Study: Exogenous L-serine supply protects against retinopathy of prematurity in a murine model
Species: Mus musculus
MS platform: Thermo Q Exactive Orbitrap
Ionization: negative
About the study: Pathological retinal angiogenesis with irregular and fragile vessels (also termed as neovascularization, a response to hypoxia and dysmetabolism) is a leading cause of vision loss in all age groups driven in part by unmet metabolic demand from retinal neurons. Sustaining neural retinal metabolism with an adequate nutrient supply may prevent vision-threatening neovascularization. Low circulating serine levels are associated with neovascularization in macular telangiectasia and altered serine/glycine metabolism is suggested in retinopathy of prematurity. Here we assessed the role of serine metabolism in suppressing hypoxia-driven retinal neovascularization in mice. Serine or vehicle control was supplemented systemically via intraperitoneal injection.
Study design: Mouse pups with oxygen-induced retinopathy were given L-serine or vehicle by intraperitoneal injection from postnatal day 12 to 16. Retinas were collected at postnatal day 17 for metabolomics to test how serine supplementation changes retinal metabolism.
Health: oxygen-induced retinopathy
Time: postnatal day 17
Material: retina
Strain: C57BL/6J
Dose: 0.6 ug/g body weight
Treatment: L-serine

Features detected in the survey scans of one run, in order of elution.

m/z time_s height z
174.097 440 8.3e5 -
105.935 445 1.2e5 -
217.082 447 3.6e5 1
122.974 449 1.3e5 -
172.956 450 4.8e5 -
154.946 450 2.6e5 -
189.039 452 3.0e5 1
134.048 456 2.2e5 -
128.034 457 6.6e6 1
134.048 458 1.9e5 -
396.115 460 1.8e5 1
149.993 460 1.8e5 -
320.061 461 2.2e5 1
267.153 461 1.3e5 1
142.997 462 1.8e5 -
302.051 462 1.3e5 -
92.024 464 6.7e5 1
107.043 464 2.9e5 -
130.040 464 2.6e5 -
267.072 465 3.6e7 1
135.030 465 8.5e6 1
535.153 465 1.7e6 1
268.070 465 3.9e5 1
289.054 465 1.3e5 1
171.846 466 1.3e5 -
78.918 467 9.7e5 -
222.763 467 3.4e5 -
346.998 467 3.4e5 1
224.761 467 2.5e5 -
267.153 467 1.2e5 -
80.916 469 1.1e6 -
130.040 469 2.0e5 -
169.848 471 5.1e5 -
167.850 471 3.3e5 -
220.765 471 1.3e5 -
272.943 473 5.8e5 1
270.945 473 5.2e5 1
119.034 473 2.8e5 1
254.014 479 1.2e5 -
146.044 481 7.1e5 1
130.086 483 2.6e6 1
137.103 483 5.6e5 -
151.025 485 4.4e6 1
187.071 485 4.0e5 -
108.019 485 1.3e5 -
193.070 486 1.2e5 1
91.029 487 2.9e5 -
171.066 490 1.4e5 1
185.021 491 3.4e5 1
172.956 494 4.1e5 -
154.946 494 2.0e5 -
105.935 494 1.5e5 -
287.051 498 3.5e5 1
111.019 498 2.7e5 1
212.022 500 3.5e5 1
203.081 503 5.0e6 1
191.018 503 2.6e5 1
116.049 503 2.4e5 1
225.063 503 1.2e5 1
129.018 505 3.8e5 1
128.034 506 1.0e6 1
167.012 507 1.7e5 -
110.974 510 3.5e5 -
80.964 511 5.8e5 -
114.935 511 4.0e5 -
130.086 512 1.3e6 1
152.994 512 1.9e5 -
173.055 512 1.3e5 1
243.061 514 5.8e5 1
226.038 514 5.7e5 1
137.103 514 5.4e5 -
116.933 514 1.7e5 -
166.016 514 1.6e5 -
150.041 515 1.5e6 1
135.944 515 3.0e5 -
179.055 516 4.5e5 1
133.013 516 1.7e5 -
148.042 519 1.1e6 -
154.056 519 2.7e5 -
123.901 520 5.8e5 -
125.899 520 1.9e5 -
167.020 522 1.3e6 1
110.035 523 1.2e5 -
242.077 526 4.9e5 1
171.830 527 1.5e5 -
169.832 529 4.5e5 -
167.835 530 3.7e5 -
103.002 530 1.5e5 -
99.007 530 1.3e5 -
163.023 531 3.5e5 1
278.054 531 2.3e5 1
135.028 533 5.1e6 1
94.924 534 1.2e5 -
134.864 535 1.3e6 -
139.050 535 1.3e6 1
132.866 535 1.2e6 -
197.807 535 8.2e5 -
208.933 535 6.0e5 -
195.810 535 5.9e5 -
162.838 535 5.6e5 -
